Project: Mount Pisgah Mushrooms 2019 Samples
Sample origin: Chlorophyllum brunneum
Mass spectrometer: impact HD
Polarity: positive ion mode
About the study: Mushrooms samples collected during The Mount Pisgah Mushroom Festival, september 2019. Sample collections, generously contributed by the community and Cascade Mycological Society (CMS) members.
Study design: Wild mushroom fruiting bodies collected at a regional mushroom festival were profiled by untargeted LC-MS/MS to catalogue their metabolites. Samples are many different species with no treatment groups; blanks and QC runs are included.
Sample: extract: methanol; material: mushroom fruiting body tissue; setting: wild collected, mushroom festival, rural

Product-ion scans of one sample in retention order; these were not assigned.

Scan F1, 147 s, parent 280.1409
[84.0476,2];[84.9968,66];[86.0011,3];[91.0229,13];[103.0248,11];[105.0405,3];[106.0451,2];[120.0534,100];[121.0566,7];[144.0766,9];[146.0346,4];[166.0643,2];[172.0514,5];[187.1025,2];[190.0672,5];[200.0504,4];[221.0653,2];[280.1394,9]

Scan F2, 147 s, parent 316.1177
[108.0158,35];[147.0309,27];[161.0471,25];[163.0632,19];[183.0355,24];[187.0665,19];[189.0450,20];[191.0614,21];[215.0635,100];[216.0684,19];[242.0773,57];[243.0831,29];[253.0814,24];[256.0937,38];[257.0987,25];[270.1088,32];[298.1050,32];[316.1184,53]

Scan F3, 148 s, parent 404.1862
[120.0523,27];[127.0063,11];[130.0256,22];[176.0489,13];[178.0659,31];[185.0767,16];[186.0833,12];[192.0085,15];[260.0867,35];[262.0827,19];[273.0829,27];[273.1197,100];[284.1147,13];[301.1167,49];[302.1000,56];[303.1021,13];[319.1267,38];[386.1781,11]

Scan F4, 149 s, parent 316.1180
[108.0148,36];[130.0237,18];[146.0367,16];[161.0475,30];[162.0560,20];[163.0634,17];[178.0660,20];[183.0337,43];[215.0632,100];[227.0297,20];[230.0765,19];[242.0772,45];[243.0857,36];[254.0737,17];[256.0923,36];[270.1075,31];[298.1029,27];[316.1187,34]

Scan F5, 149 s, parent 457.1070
[110.0325,16];[130.0244,24];[172.0584,18];[176.0494,11];[178.0654,20];[185.0759,18];[197.0715,13];[198.1049,19];[241.1250,27];[243.0705,60];[253.0846,11];[297.0856,10];[316.1157,23];[323.0415,12];[341.1155,12];[359.1247,100];[360.1246,18];[377.1333,11]

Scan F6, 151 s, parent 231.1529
[84.0126,36];[85.0146,3];[93.0385,4];[105.0408,6];[107.0567,4];[109.0730,3];[112.0106,3];[130.0237,19];[135.0531,3];[137.0691,3];[141.0433,3];[144.0405,9];[149.0731,3];[190.0536,27];[201.0472,5];[214.1252,13];[218.0506,100];[219.0541,10]

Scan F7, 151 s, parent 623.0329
[289.9302,6];[331.9428,7];[351.9512,7];[393.9644,17];[413.9717,8];[415.9684,14];[455.9842,13];[457.9800,5];[475.9884,17];[477.9846,33];[540.0022,86];[541.0046,8];[558.0135,25];[559.0147,5];[623.0317,100]

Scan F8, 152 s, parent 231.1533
[84.0125,100];[84.9968,6];[102.0253,5];[102.0983,6];[107.0566,5];[120.0173,6];[127.0056,5];[130.0238,57];[144.0410,15];[146.0349,5];[158.0246,6];[185.1447,9];[190.0519,19];[201.0461,13];[214.1251,34];[215.1290,5];[218.0509,63];[219.0575,19]

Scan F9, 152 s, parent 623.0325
[289.9329,5];[291.9266,4];[331.9427,11];[333.9390,6];[351.9508,5];[393.9627,17];[395.9582,4];[413.9718,10];[415.9665,9];[455.9814,16];[475.9904,13];[477.9845,33];[540.0026,83];[541.0054,10];[558.0138,25];[623.0314,100]

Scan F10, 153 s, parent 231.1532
[84.0124,100];[84.9975,6];[85.0151,3];[85.0696,5];[102.0249,5];[102.0982,8];[105.0409,5];[112.0115,4];[120.0177,3];[130.0236,56];[131.0263,3];[144.0399,9];[147.0336,3];[185.1440,9];[201.0460,5];[214.1249,31];[215.1268,3];[219.0589,4]

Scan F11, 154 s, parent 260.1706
[84.0124,3];[84.9966,100];[86.0005,4];[104.0773,5];[105.0398,2];[120.0521,3];[121.0737,2];[124.9731,8];[131.0223,3];[135.0646,2];[144.0776,11];[147.0654,3];[161.0767,2];[173.0850,3];[177.0680,2];[184.0547,3];[201.0924,19];[260.1689,18]

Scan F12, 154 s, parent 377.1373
[127.0067,4];[130.0242,4];[159.0668,3];[172.0181,3];[172.0655,11];[178.0638,3];[185.0769,3];[186.0857,3];[188.0513,3];[198.0470,5];[200.0633,6];[216.0603,8];[222.0582,3];[243.0715,100];[244.0742,13];[359.1221,5];[375.1537,3];[377.1360,37]

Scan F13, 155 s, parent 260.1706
[84.9966,100];[86.0003,4];[97.0359,2];[99.0504,3];[104.0781,2];[105.0401,1];[124.9727,2];[129.0516,1];[144.0777,9];[145.0792,1];[173.0837,2];[184.0524,1];[201.0922,16];[202.0967,1];[260.1703,19]

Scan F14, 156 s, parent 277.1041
[84.0123,14];[86.0642,2];[91.0225,2];[93.0400,3];[103.0257,6];[105.0422,3];[107.0189,3];[120.0532,100];[121.0564,6];[131.0221,2];[134.0003,4];[142.0968,3];[156.1163,2];[160.0508,4];[166.0640,10];[170.0379,16];[186.0714,4];[231.0946,3]

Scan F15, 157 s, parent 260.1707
[84.9967,100];[86.0001,5];[86.0640,1];[97.0345,1];[99.0500,2];[104.0778,1];[124.9730,2];[129.0519,1];[144.0772,9];[201.0926,16];[202.0957,1];[260.1703,17]

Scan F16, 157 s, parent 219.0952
[84.0126,17];[105.0402,12];[115.0269,10];[130.0396,13];[132.0546,33];[137.0700,14];[142.0398,19];[143.0479,25];[144.0190,17];[145.0276,13];[146.0476,8];[159.0682,28];[160.0528,100];[161.0550,9];[170.0383,11];[172.1085,7];[173.0867,8];[200.1093,8]

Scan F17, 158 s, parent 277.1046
[84.0128,19];[86.0644,4];[103.0251,5];[105.0404,3];[120.0534,100];[121.0574,9];[130.0263,3];[131.0222,5];[142.0406,4];[149.0389,3];[154.0987,3];[166.0636,17];[170.0378,37];[171.0410,4];[186.0703,5];[202.0664,6];[231.0955,4];[260.0838,3]

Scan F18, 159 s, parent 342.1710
[86.0283,5];[95.0301,10];[103.0251,6];[108.0158,8];[110.0317,9];[120.0535,100];[121.0568,12];[131.0238,15];[136.0133,7];[178.0649,87];[179.0682,8];[196.0675,7];[204.0828,5];[216.0814,6];[230.0640,4];[237.1796,9];[238.0802,8];[324.1237,6]

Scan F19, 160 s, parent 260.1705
[84.9967,100];[85.9999,4];[99.0502,1];[105.0402,1];[129.0520,1];[144.0773,8];[201.0926,14];[202.0964,1];[260.1700,17]

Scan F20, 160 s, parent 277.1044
[84.0125,17];[86.0652,4];[103.0245,4];[105.0406,4];[120.0534,100];[121.0561,7];[131.0222,3];[149.0368,3];[154.0987,5];[161.0370,2];[166.0638,16];[170.0381,6];[171.0392,2];[185.0746,2];[186.0696,5];[190.1019,5];[231.0953,4];[234.1334,2]

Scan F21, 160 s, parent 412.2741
[95.0302,39];[95.0560,2];[96.0325,2];[103.0099,2];[113.0427,43];[114.0464,2];[156.0526,1];[184.0521,4];[185.0773,4];[291.1927,5];[307.1884,5];[309.2051,100];[310.2084,19];[311.2106,3];[325.1998,3];[368.2816,55];[369.2856,16];[370.2867,2]

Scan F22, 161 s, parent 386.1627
[84.0126,19];[110.0329,34];[120.0537,86];[121.0563,10];[127.0061,81];[145.0186,29];[166.0643,53];[175.0649,42];[178.0648,13];[231.0952,28];[265.1209,50];[283.1335,100];[284.1384,23];[338.1966,26];[342.2100,65];[343.2150,15];[368.1520,22];[384.2029,26]

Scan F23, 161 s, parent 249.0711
[105.0409,57];[109.0470,13];[118.0387,9];[130.0377,10];[135.0626,13];[137.0809,23];[146.0361,18];[147.0309,37];[149.0829,76];[150.0901,100];[159.0659,9];[161.0457,13];[163.0983,13];[176.1085,13];[181.0752,19];[189.0463,14];[205.1503,19];[233.1476,86]

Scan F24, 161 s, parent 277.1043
[84.0128,15];[86.0653,1];[91.0223,1];[93.0396,1];[103.0248,7];[105.0399,3];[107.0197,1];[120.0535,100];[121.0565,8];[131.0237,3];[149.0370,2];[166.0639,13];[167.0677,2];[186.0702,5];[190.1021,2];[231.0933,3]

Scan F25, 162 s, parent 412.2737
[95.0301,47];[96.0338,3];[113.0428,42];[114.0461,5];[127.0063,3];[130.0235,3];[140.1190,4];[184.0524,7];[185.0763,7];[291.1925,5];[307.1912,3];[309.2054,100];[310.2087,20];[311.1310,6];[325.1993,3];[368.2814,50];[369.2834,13];[370.2063,3]

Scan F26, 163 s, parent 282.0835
[92.0187,47];[103.0252,19];[108.0158,62];[110.0329,6];[120.0535,100];[121.0569,12];[129.9890,8];[144.0564,8];[154.0408,6];[155.9877,51];[157.0426,13];[172.0544,24];[182.0391,15];[190.0661,11];[200.0514,33];[218.0624,9];[239.0656,7];[280.0954,19]

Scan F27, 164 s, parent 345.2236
[95.0299,62];[111.0272,6];[113.0431,15];[154.1106,20];[216.0938,6];[233.1475,16];[242.1544,36];[244.0911,6];[262.1042,8];[263.1874,6];[272.1939,56];[279.6914,7];[280.1933,7];[301.1092,6];[301.2307,100];[301.7312,29];[302.2338,6];[343.1578,8]

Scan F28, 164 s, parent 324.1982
[83.0285,8];[95.0295,32];[105.0404,9];[110.0429,47];[113.0438,16];[154.1075,15];[156.0429,7];[185.0786,8];[190.1139,49];[234.0966,14];[250.1618,11];[270.1935,15];[279.1989,100];[279.6989,28];[280.2009,8];[283.0860,8];[302.2004,13];[324.1960,7]

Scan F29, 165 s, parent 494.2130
[109.0725,7];[115.9888,21];[133.0752,21];[142.0072,4];[143.9866,22];[151.0881,29];[161.9993,100];[163.0009,7];[163.9959,5];[169.1002,33];[227.0933,14];[244.1206,6];[245.1045,30];[246.1079,5];[262.1324,4];[348.1372,13];[365.1645,12];[419.1776,16]

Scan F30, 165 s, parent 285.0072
[65.0049,4];[86.0649,2];[92.0187,70];[93.0218,7];[105.0404,4];[108.0157,100];[109.0189,4];[110.0324,5];[129.9906,10];[130.0366,2];[131.9874,2];[155.9877,77];[156.9908,3];[157.0526,4];[157.9830,3];[198.0836,6];[199.0836,2];[283.1373,3]

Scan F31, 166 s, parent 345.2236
[95.0300,39];[113.0418,20];[130.0240,6];[154.1092,14];[185.0786,5];[213.0690,5];[219.1498,6];[219.1680,8];[233.1465,7];[242.1543,11];[263.1879,13];[272.1936,29];[278.2466,15];[301.2311,100];[301.7325,31];[327.0992,7];[343.1583,9];[343.2616,5]

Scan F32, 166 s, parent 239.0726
[82.0321,11];[84.0122,36];[91.0216,12];[93.0399,22];[96.0373,12];[105.0405,22];[108.0165,24];[109.0441,17];[110.0315,76];[119.0563,15];[146.0362,14];[151.0894,11];[153.1146,98];[154.1169,19];[163.0339,12];[221.1103,11];[222.0591,13];[239.0719,100]

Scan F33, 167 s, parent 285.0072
[65.0044,4];[80.0178,2];[92.0187,71];[93.0223,4];[105.0414,5];[108.0156,100];[109.0192,6];[110.0316,7];[120.0282,2];[129.9898,10];[130.0392,2];[131.9868,2];[155.9877,89];[156.9905,5];[157.9850,3];[161.0728,2];[184.0547,3];[283.1387,2]

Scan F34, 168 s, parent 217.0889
[83.0171,46];[84.0121,4];[91.0238,3];[93.0399,3];[99.0147,10];[101.0302,24];[105.0420,4];[111.0157,78];[112.0199,3];[113.0316,21];[127.0487,19];[129.0280,3];[137.0354,5];[155.0468,100];[156.0516,6];[173.0588,46];[214.0547,3];[217.0880,9]

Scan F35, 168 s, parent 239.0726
[84.0135,32];[105.0400,17];[108.0156,22];[109.0478,8];[110.0312,52];[119.0581,11];[120.0541,17];[130.0249,8];[130.0412,9];[131.0559,7];[132.0557,8];[133.0771,7];[136.0133,8];[153.1144,8];[162.0303,8];[174.0691,9];[237.1440,7];[239.0720,100]

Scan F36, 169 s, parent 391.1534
[99.0133,1];[159.0691,1];[172.0650,16];[173.0676,2];[178.0643,1];[198.0472,1];[200.0622,7];[201.0644,1];[216.0576,2];[239.0762,2];[257.0880,100];[258.0915,14];[259.0954,1];[373.1428,5];[374.1397,1];[391.1533,37]

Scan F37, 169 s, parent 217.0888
[83.0173,47];[84.0160,3];[87.0139,3];[91.0234,3];[93.0403,2];[99.0136,12];[101.0300,21];[111.0154,67];[112.0192,4];[113.0312,22];[119.0580,3];[127.0493,17];[129.0289,4];[137.0343,7];[155.0464,100];[156.0528,5];[173.0585,36];[217.0889,7]

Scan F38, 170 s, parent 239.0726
[84.0133,49];[91.0237,13];[103.0244,14];[105.0409,37];[107.0574,10];[108.0155,17];[110.0309,55];[119.0558,10];[120.0546,44];[125.9991,11];[130.0237,11];[131.0592,15];[135.0574,9];[147.0929,14];[174.0697,15];[222.0579,12];[237.1419,23];[239.0712,100]

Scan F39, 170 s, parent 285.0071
[65.0037,3];[80.0177,3];[92.0186,79];[93.0226,3];[105.0413,3];[108.0156,100];[109.0184,7];[110.0316,7];[120.0286,2];[129.9904,11];[130.0381,2];[131.9874,4];[155.9878,82];[156.9917,5];[184.0537,2];[205.0455,2];[222.0721,3];[283.1369,2]

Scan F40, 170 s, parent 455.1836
[75.9881,8];[115.9888,6];[130.0238,6];[143.9865,6];[155.9882,10];[161.9995,17];[178.0647,13];[179.0263,12];[188.0499,8];[210.0920,9];[215.0617,13];[223.0712,9];[239.0727,100];[240.0755,14];[265.0910,10];[269.1245,6];[349.2022,15];[408.2781,9]

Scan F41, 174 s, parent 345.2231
[95.0300,73];[113.0429,19];[154.1099,16];[192.0450,6];[210.0569,7];[233.1482,12];[242.1539,23];[263.1890,6];[272.1946,36];[279.6904,7];[285.0850,14];[288.0989,42];[301.2309,100];[301.7325,29];[302.2339,7];[313.0808,18];[330.1127,68];[331.1162,8]

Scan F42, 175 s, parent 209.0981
[77.0057,5];[79.0216,8];[91.0229,13];[103.0247,13];[105.0410,100];[106.0441,9];[107.0202,8];[117.0412,6];[121.0369,5];[130.0463,5];[131.0594,8];[145.0761,9];[148.0526,7];[149.0707,10];[163.0895,14];[173.0742,5];[190.1024,6];[191.0866,5]

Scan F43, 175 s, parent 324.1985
[95.0297,18];[110.0425,41];[137.0817,9];[154.1093,11];[239.0789,6];[250.1619,9];[257.0914,8];[261.1859,6];[270.1931,17];[279.1983,100];[279.6995,27];[280.2025,6];[283.0710,6];[294.1114,36];[302.2033,16];[305.1028,7];[322.1072,61];[322.1909,7]

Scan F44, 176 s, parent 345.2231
[95.0300,92];[113.0427,23];[154.1096,27];[171.0689,15];[185.0757,13];[214.0779,18];[216.0566,12];[233.1496,14];[242.1532,22];[243.0719,14];[272.1937,46];[285.0854,45];[288.0882,28];[301.2307,100];[301.7323,33];[313.0808,51];[330.1126,32];[343.1095,17]

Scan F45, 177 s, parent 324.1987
[95.0291,15];[105.0405,7];[110.0422,29];[137.0819,100];[138.0850,7];[146.0352,19];[178.0651,20];[188.0503,18];[195.0896,6];[239.0704,9];[270.1921,7];[279.1987,54];[279.7006,15];[294.1094,29];[295.1164,6];[302.2021,11];[322.1084,47];[322.1898,14]

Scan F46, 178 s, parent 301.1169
[145.0508,8];[147.0915,5];[172.0649,100];[173.0844,29];[174.0860,5];[193.1137,4];[198.0469,5];[198.0839,6];[200.0624,21];[216.0621,6];[216.0947,8];[219.0587,18];[239.0762,6];[244.0894,5];[257.0880,87];[258.0914,12];[299.1647,5];[301.1157,86]

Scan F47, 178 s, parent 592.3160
[87.0123,18];[89.0280,15];[103.0096,100];[130.0268,12];[133.0598,38];[147.0415,24];[163.0753,13];[184.0729,11];[185.0778,13];[191.0703,23];[235.1009,20];[307.1380,11];[323.1002,27];[323.1308,22];[325.1508,13];[351.1612,11];[590.2482,10];[592.3101,12]

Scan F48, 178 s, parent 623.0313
[289.9276,5];[331.9414,7];[351.9509,8];[373.9577,4];[393.9639,17];[413.9704,7];[415.9643,11];[455.9839,13];[457.9790,5];[475.9919,16];[477.9842,31];[478.9889,4];[540.0040,77];[541.0071,11];[558.0143,26];[623.0311,100]

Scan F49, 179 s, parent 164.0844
[77.0058,9];[79.0217,15];[80.0264,2];[95.0188,4];[103.0249,26];[104.0290,2];[105.0160,9];[105.0407,100];[106.0442,8]

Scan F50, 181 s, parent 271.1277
[95.0552,10];[99.0136,10];[105.0412,21];[107.0594,12];[117.0430,11];[119.0584,10];[121.0740,9];[123.0554,11];[130.0398,17];[145.0772,9];[147.0933,12];[149.0718,10];[157.0787,9];[159.0936,16];[179.0868,8];[191.0844,10];[269.1156,10];[271.1257,100]

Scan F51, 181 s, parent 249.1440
[70.0319,4];[86.0282,90];[91.0239,7];[103.0261,5];[105.0411,100];[106.0432,8];[107.0553,4];[119.0567,5];[128.0461,6];[131.0590,8];[144.0191,9];[145.0760,5];[147.0556,5];[189.1166,12];[190.1021,68];[191.1039,11];[199.0517,4];[205.1478,4]

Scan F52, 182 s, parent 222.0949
[79.0216,8];[91.0226,10];[95.0241,6];[95.0543,6];[103.0259,14];[105.0406,100];[106.0443,16];[119.0556,6];[120.0159,5];[120.0543,28];[129.0422,5];[146.0456,8];[147.0938,8];[174.0691,5];[176.0476,6];[204.0860,6];[210.0716,6];[220.1589,6]

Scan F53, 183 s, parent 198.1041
[68.0153,5];[79.0212,5];[86.0640,5];[91.0239,9];[93.0391,13];[95.0298,100];[95.0559,4];[96.0324,4];[97.0098,6];[105.0419,3];[107.0579,10];[109.0190,4];[111.0275,3];[121.0111,7];[121.0731,4];[135.0903,5];[139.0874,5];[154.0421,5]

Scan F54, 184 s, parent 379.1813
[69.0358,25];[84.0123,23];[111.0885,46];[121.9997,12];[129.1012,20];[130.0234,21];[142.0067,27];[171.0786,10];[187.0944,21];[188.0168,23];[189.0918,8];[202.1133,11];[230.1118,63];[231.1138,7];[233.1034,37];[248.1233,100];[249.1275,10];[250.1312,11]

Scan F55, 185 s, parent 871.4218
[161.9977,50];[187.0966,11];[255.0407,16];[265.0552,11];[287.1359,11];[290.1311,33];[305.1413,13];[307.1591,70];[308.1573,13];[361.1697,18];[434.1873,27];[435.1931,23];[436.2044,100];[437.2053,35];[480.1683,13];[494.1234,14];[496.1356,27];[514.1444,18]

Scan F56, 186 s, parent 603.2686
[209.0305,1];[227.0415,27];[228.0444,2];[233.0590,1];[245.0535,40];[246.0578,4];[263.0656,52];[264.0694,6];[265.0676,1];[281.0773,4];[413.1400,1];[415.1570,100];[416.1611,19];[417.1613,4];[433.1682,5];[434.1705,1]

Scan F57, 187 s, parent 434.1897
[75.9884,10];[84.0126,4];[99.0508,6];[109.0720,6];[115.9885,5];[127.0853,18];[130.0238,5];[143.9871,7];[159.0606,100];[160.0636,10];[161.0576,4];[161.9991,24];[179.0269,21];[184.0953,4];[202.1065,15];[233.0418,7];[287.1292,21];[359.1544,7]

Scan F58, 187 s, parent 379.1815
[69.0361,19];[84.0131,24];[111.0884,22];[121.9990,13];[129.1011,7];[130.0234,20];[142.0078,9];[143.0641,13];[159.0609,24];[161.0765,100];[162.0807,8];[171.0556,10];[188.0172,12];[215.0931,12];[217.0630,7];[232.1192,11];[233.1040,21];[249.0385,8]

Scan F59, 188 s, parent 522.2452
[115.9890,18];[130.0243,6];[143.9868,23];[161.1095,28];[161.9992,100];[163.0010,8];[179.1219,21];[187.0875,8];[197.1347,12];[255.1260,16];[273.1380,25];[291.1422,8];[376.1705,8];[393.1963,13];[421.2629,8];[447.2090,13];[480.3386,9];[522.2419,7]

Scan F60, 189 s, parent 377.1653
[84.0128,9];[88.9739,2];[97.0720,2];[104.9714,3];[109.0726,6];[121.9999,19];[127.0852,15];[130.0240,6];[142.0071,7];[159.0606,100];[160.0637,8];[161.0577,4];[185.0776,2];[188.0167,9];[202.1072,2];[234.0275,3];[248.1154,5];[249.1322,5]

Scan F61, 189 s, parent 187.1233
[79.0198,5];[81.0376,9];[83.0537,14];[91.0215,4];[98.0671,6];[100.0821,100];[107.0572,5];[109.0723,8];[118.0392,3];[126.0650,17];[126.1001,10];[127.0693,4];[127.0987,5];[128.1158,5];[130.0402,4];[143.0935,7];[169.1113,28];[187.1239,44]

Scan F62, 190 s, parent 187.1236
[67.0199,4];[70.0306,4];[79.0219,7];[81.0381,8];[83.0538,10];[84.9278,6];[98.0667,15];[100.0823,100];[107.0564,6];[109.0719,7];[126.0647,14];[126.0999,11];[128.1167,5];[143.0521,6];[143.0933,5];[144.0263,5];[169.1113,29];[187.1233,25]

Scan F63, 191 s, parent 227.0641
[140.0247,13];[141.0281,2];[167.0380,100];[168.0419,10];[185.0501,56];[186.0530,5];[195.0356,2];[213.0467,4];[227.0642,3]

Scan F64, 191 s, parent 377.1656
[84.0134,10];[105.0424,15];[109.0723,15];[122.0008,23];[127.0844,14];[130.0235,9];[145.0753,10];[159.0606,100];[159.0973,10];[161.0559,10];[178.0665,14];[184.0550,12];[185.0766,28];[188.0180,10];[208.1483,12];[249.1331,33];[261.1353,9];[375.2119,11]

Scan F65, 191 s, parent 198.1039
[68.0162,8];[93.0161,6];[95.0300,100];[95.0533,3];[96.0315,6];[97.0094,10];[105.0150,4];[105.0401,8];[107.0571,5];[110.0419,3];[111.0237,4];[121.0124,12];[123.0534,3];[133.0746,4];[136.0841,4];[139.0270,4];[153.0768,3];[154.1111,10]

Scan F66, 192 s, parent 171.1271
[72.0107,100];[79.0219,1];[81.0110,1];[83.0532,14];[84.0590,2];[84.9274,1];[86.0279,3];[89.0397,16];[98.9462,1];[109.0383,2];[111.0163,2];[128.0401,3];[129.0430,2];[131.0588,2];[141.0495,2];[144.0324,1];[156.0612,1];[171.1273,17]

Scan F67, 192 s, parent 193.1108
[91.0231,8];[93.0386,8];[95.0296,9];[107.0195,6];[107.0313,6];[107.0564,5];[108.0156,22];[119.0583,5];[121.0493,6];[123.0652,6];[135.0659,44];[136.0738,100];[149.0824,18];[151.1020,5];[152.1083,10];[153.1125,6];[165.1146,5];[178.0623,10]

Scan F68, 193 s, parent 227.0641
[91.0232,8];[103.0265,3];[105.0402,8];[107.0569,4];[109.0366,4];[119.0591,3];[125.9954,3];[127.0063,6];[135.0921,4];[140.0243,16];[145.0767,4];[155.0608,5];[163.0915,4];[167.0381,100];[168.0405,14];[185.0504,63];[194.1457,7];[195.0342,4]

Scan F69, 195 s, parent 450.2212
[69.0360,4];[83.0535,4];[115.9888,28];[129.0390,3];[130.0229,4];[142.0069,4];[143.9867,27];[161.9990,100];[163.0019,8];[163.9951,4];[170.0046,3];[179.0275,3];[201.1111,36];[202.1148,4];[304.1453,14];[305.1489,3];[375.1856,11];[376.1900,3]

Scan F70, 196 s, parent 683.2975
[127.0059,7];[185.0768,1];[186.0852,100];[187.0875,11];[188.0817,4];[230.0784,12];[231.0787,2];[292.1406,5];[622.0241,1];[639.3038,2];[640.3149,1]

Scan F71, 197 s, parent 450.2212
[83.0534,4];[84.0123,3];[115.9888,23];[130.0243,3];[142.0075,4];[143.9867,26];[161.9989,100];[163.0022,8];[163.9958,5];[170.0054,3];[179.0274,4];[201.1115,42];[202.1146,6];[249.0944,5];[304.1450,12];[305.1491,2];[321.1720,3];[375.1859,9]

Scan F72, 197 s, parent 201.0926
[67.0198,14];[71.0158,6];[77.0056,4];[79.0213,4];[81.0377,7];[91.0229,29];[93.0394,26];[94.0428,3];[95.0207,7];[95.0550,100];[96.0320,3];[96.0580,8];[105.0152,4];[109.0723,29];[117.0425,5];[119.0581,15];[137.0707,18];[184.0916,5]

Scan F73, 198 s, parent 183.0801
[67.0202,22];[71.0164,7];[77.0056,12];[79.0220,14];[81.0370,16];[91.0232,82];[93.0391,35];[95.0196,14];[95.0551,100];[105.0162,10];[105.0405,18];[107.0203,7];[107.0561,8];[109.0724,27];[117.0416,12];[119.0588,29];[137.0701,20];[147.0559,18]

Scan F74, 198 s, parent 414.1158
[88.0808,13];[98.0294,8];[111.9947,11];[113.9724,10];[130.0225,13];[140.0409,10];[154.0976,17];[158.0033,100];[171.1275,20];[212.0719,14];[223.0732,8];[257.0565,14];[257.0906,15];[258.1082,8];[299.1015,23];[329.1138,32];[330.1175,9];[397.2773,15]
